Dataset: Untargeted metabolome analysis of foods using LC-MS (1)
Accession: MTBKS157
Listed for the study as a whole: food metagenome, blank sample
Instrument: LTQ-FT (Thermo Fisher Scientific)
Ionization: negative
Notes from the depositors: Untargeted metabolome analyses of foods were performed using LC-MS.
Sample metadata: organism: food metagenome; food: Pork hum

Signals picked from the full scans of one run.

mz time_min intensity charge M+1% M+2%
397.245 41.43 1.3e4 - - -
1014.437 41.46 1.7e4 2 69 -
867.190 41.50 4.9e4 1 50 28
253.051 41.50 3.6e4 1 13 -
505.135 41.50 3.5e4 1 24 -
565.120 41.50 3.1e4 1 32 -
372.178 41.50 2.6e4 1 19 -
451.080 41.53 6.8e4 1 24 36
545.166 41.53 5.1e4 1 28 -
1085.022 41.53 2.9e4 2 123 -
478.099 41.53 2.3e4 - - -
847.383 41.53 1.5e4 2 90 -
986.925 41.57 3.5e4 2 109 -
584.239 41.57 3.1e4 1 27 -
966.466 41.57 2.6e4 2 113 -
595.130 41.61 5.7e4 1 32 -
906.389 41.61 1.2e4 - - -
609.146 41.65 1.6e4 1 34 -
990.563 41.70 1.3e4 1 42 -
1049.017 41.70 1.3e4 2 87 -
956.478 41.74 2.1e4 2 116 -
1002.484 41.74 1.5e4 2 103 -
1013.499 41.78 6.3e4 2 99 -
1059.504 41.78 4.0e4 2 105 -
1036.502 41.78 2.5e4 2 124 -
942.470 41.78 2.2e4 2 77 -
1031.486 41.78 1.2e4 2 113 -
874.450 41.83 4.7e4 1 40 -
1090.525 41.83 3.9e4 1 53 17
977.934 41.87 3.6e4 2 110 -
1024.441 41.87 3.4e4 1 45 13
1077.595 41.87 2.7e4 1 51 17
1492.811 41.94 1.4e4 1 88 -
672.749 42.01 5.3e4 2 64 -
933.932 42.01 1.5e4 2 77 -
1346.508 42.04 1.8e4 1 61 28
1213.099 42.04 1.3e4 2 108 -
1228.603 42.08 4.0e4 2 136 -
481.091 42.08 2.1e4 1 28 30
445.114 42.08 1.8e4 1 27 -
